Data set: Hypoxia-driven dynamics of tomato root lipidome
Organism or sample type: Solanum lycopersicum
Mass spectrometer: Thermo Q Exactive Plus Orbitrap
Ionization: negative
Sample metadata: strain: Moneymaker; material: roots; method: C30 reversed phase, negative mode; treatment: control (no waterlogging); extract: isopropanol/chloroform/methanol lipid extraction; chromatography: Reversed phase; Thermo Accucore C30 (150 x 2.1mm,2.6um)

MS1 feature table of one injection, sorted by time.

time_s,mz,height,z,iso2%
618,138.019,2.3e5,-,-
618,113.023,2.3e5,-,-
618,112.980,1.5e5,-,-
618,109.066,1.3e5,-,-
618,127.039,8.1e4,-,-
618,109.178,6.7e4,-,-
620,159.039,1.3e5,-,-
620,144.978,7.9e4,-,-
622,144.916,8.6e4,-,-
625,157.900,1.8e5,-,-
625,116.968,9.9e4,-,-
625,209.849,6.9e4,-,-
625,183.934,5.9e4,-,-
626,621.438,5.5e5,1,9
626,201.858,5.1e5,1,-
626,136.890,4.7e5,-,-
626,256.906,4.5e5,-,-
626,260.899,2.7e5,-,-
626,550.388,2.3e5,1,-
626,334.855,2.1e5,-,-
626,135.894,2.0e5,-,-
626,333.856,2.0e5,-,-
626,330.857,1.9e5,-,-
626,221.878,1.8e5,-,-
626,274.896,1.7e5,-,-
626,643.179,1.6e5,-,-
626,188.887,1.5e5,-,-
626,335.856,1.3e5,-,-
626,202.857,1.2e5,-,-
626,242.906,1.1e5,-,-
626,156.894,1.0e5,-,-
626,332.855,1.0e5,-,-
626,132.899,9.4e4,-,-
626,228.854,9.3e4,-,-
626,161.893,8.7e4,-,-
626,119.933,6.3e4,-,-
626,246.824,6.1e4,-,-
628,336.856,3.2e5,1,49
628,806.498,2.4e5,1,-
628,198.864,2.4e5,-,-
628,218.877,2.2e5,-,-
628,187.888,1.5e5,-,-
628,186.887,8.5e4,-,-
628,189.888,7.6e4,-,-
628,212.849,6.5e4,-,-
630,128.927,2.0e5,-,-
630,645.283,7.5e4,-,-
631,115.960,1.8e5,-,-
631,116.923,1.1e5,-,-
631,163.033,1.1e5,-,-
631,548.357,6.5e4,-,-
633,705.340,4.0e5,1,14
634,659.351,4.6e5,1,-
634,115.915,2.0e5,-,-
634,112.980,1.6e5,-,-
634,810.530,1.3e5,1,-
636,481.369,1.1e5,-,-
636,159.982,6.4e4,-,-
636,381.338,5.5e4,-,-
638,355.322,6.0e5,1,-
638,176.912,2.9e5,-,-
638,115.879,1.8e5,-,-
638,644.181,9.3e4,-,-
638,629.127,8.9e4,1,-
638,146.930,7.6e4,-,-
638,529.347,6.2e4,-,-
639,789.516,9.3e4,-,-
639,112.998,7.5e4,-,-
639,100.945,6.3e4,-,-
639,150.990,5.6e4,-,-
639,202.939,5.5e4,-,-
641,214.909,7.6e4,-,-
641,332.827,6.4e4,-,-
641,293.870,6.3e4,-,-
642,772.514,2.5e5,1,-
642,417.876,2.2e5,-,-
644,729.472,1.2e5,-,-
644,805.487,9.3e4,-,-
644,543.363,8.2e4,-,-
644,419.876,5.5e4,-,-
645,767.487,4.7e5,1,13
647,160.935,1.5e5,-,-
647,197.856,6.7e4,-,-
649,213.910,2.7e5,-,-
649,557.400,1.4e5,1,-
649,159.982,8.0e4,-,-
650,134.921,2.9e5,-,-
650,443.311,2.4e5,1,-
650,112.980,1.5e5,-,-
652,200.851,1.6e5,-,-
652,618.478,1.1e5,1,-
652,127.039,7.4e4,-,-
652,301.904,6.7e4,-,-
652,132.873,5.6e4,-,-
653,798.530,4.6e5,1,-
653,144.866,9.9e4,-,-
653,824.545,8.0e4,1,-
655,112.945,1.8e5,-,-
655,116.886,9.9e4,-,-
657,112.988,1.8e5,-,-
